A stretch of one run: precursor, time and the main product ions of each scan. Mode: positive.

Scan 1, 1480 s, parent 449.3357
strong (>30%): 351.3809 350.3781 289.0464 150.0270 149.0231
medium (5-30%): 416.8428 355.4271 308.3033 307.0589 263.2656 249.9966 233.8638 232.9863 133.8417

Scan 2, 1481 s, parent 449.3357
strong (>30%): 431.4449 309.1938 291.1438 290.1848 289.0894 142.1282 141.0503 85.0939
medium (5-30%): 440.7401 411.4424 405.3210 393.1281 361.3388 308.3127 307.1617 150.0453 149.0540 143.1121 100.1020
weak (<5%): 432.4595 420.0485 390.9380 389.8244 377.2411 349.1309 293.0725 151.1288 137.1297

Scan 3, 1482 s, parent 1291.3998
strong (>30%): 1274.9458 1273.9185 1272.9622 1236.9661
medium (5-30%): 1282.3358 1255.6526 1254.3478 1250.1423 1240.7324 1233.8419 1232.9131 1231.7601 1230.7563 1206.8983 1172.9608 1160.7194 1155.9779 1139.6771 1121.6376 1111.7986 1033.6863 1032.7245 920.7241 917.6392 836.4399 758.2150 688.5943 644.3632

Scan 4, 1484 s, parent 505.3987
strong (>30%): 505.3971 496.8789 487.2770
medium (5-30%): 489.2026 488.2542 463.2719 459.6528 451.4710 447.1910 445.1577 429.3447 268.9890 267.2830 252.9645 235.2146
weak (<5%): 470.2403 468.1534 464.0573 447.9611 446.5016 381.1818 378.2526 370.8799 338.3206 333.2678 309.3131 251.1678 234.2662

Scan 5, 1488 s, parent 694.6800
strong (>30%): 677.6429 676.5377 636.5364
medium (5-30%): 659.5186 658.4247 634.6576 618.7421 311.3214 309.2751
weak (<5%): 685.8195 679.9428 674.9711 663.6682 640.7011 617.6608 570.4057 443.0953 438.3148 339.3904

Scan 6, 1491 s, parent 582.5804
strong (>30%): 582.5759 298.3063
medium (5-30%): 311.2997
weak (<5%): 339.3443 316.3201 312.2630 299.2825 272.2830 270.2998

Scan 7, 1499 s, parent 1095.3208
strong (>30%): 1077.7134 911.7009 910.9054 878.6387 762.7286 742.6878 716.8898 679.7768 636.5316 554.7908 257.3166 172.8193

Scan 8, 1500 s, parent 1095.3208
strong (>30%): 1077.6575 1076.0393
medium (5-30%): 1074.8885 1059.0332 1053.0206 1051.9518 1036.8457 1035.6116 1010.2083 979.6561 963.7543 867.7266 817.7719 813.7626 799.8582 785.6009 708.5618 402.2419
weak (<5%): 1080.8878 1078.9978 1073.7891 1059.6753 1037.7941 843.4860 812.3951 788.5952 752.1029 428.4622

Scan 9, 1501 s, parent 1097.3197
strong (>30%): 1079.6476 1078.7361 1077.9884 1074.8584
medium (5-30%): 1076.6526 1075.8361 1067.2250 1056.7177 1054.9258 1050.7164 1047.3326 1038.9752 1037.6885 1036.6547 1025.7140 1007.9451 979.4127 965.6307 964.7449 935.9493 911.6965 866.8194 852.6370 840.4353 815.6876 790.6476 768.9696 606.8040

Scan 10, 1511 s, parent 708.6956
strong (>30%): 650.5973 632.6090
medium (5-30%): 691.6239 690.5679 673.4620 663.5763 581.4316 580.5455 411.4048
weak (<5%): 699.9747 678.4019 672.6656 654.7838 652.5844 651.4437 648.5928 582.4036

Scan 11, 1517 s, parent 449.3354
strong (>30%): 407.3755 291.1722 290.1634 142.1490 141.0899
medium (5-30%): 431.3757 430.7117 393.1295 389.2682 309.3011 308.2314 289.1811 148.9978 143.1688 100.1388
weak (<5%): 433.2903 432.3941 413.2164 382.0862 337.2176 323.3419 307.2642 293.0604 292.1424 151.1814 150.0011 83.0319

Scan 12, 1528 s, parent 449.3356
strong (>30%): 431.2685 309.2328 291.2350 290.2086 289.0724 142.0594 141.0853 99.1061 85.0187
medium (5-30%): 440.4745 432.3206 412.9686 411.1181 407.4833 393.1594 391.3380 390.4391 389.3800 388.7218 336.2526 308.2599 307.2748 293.0127 282.2899 149.0365 143.1553 100.0972
weak (<5%): 367.3236

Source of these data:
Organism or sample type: Homo sapiens
Material: plasma
Method: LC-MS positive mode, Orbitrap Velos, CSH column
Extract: modified Folch chloroform/methanol
Dataset: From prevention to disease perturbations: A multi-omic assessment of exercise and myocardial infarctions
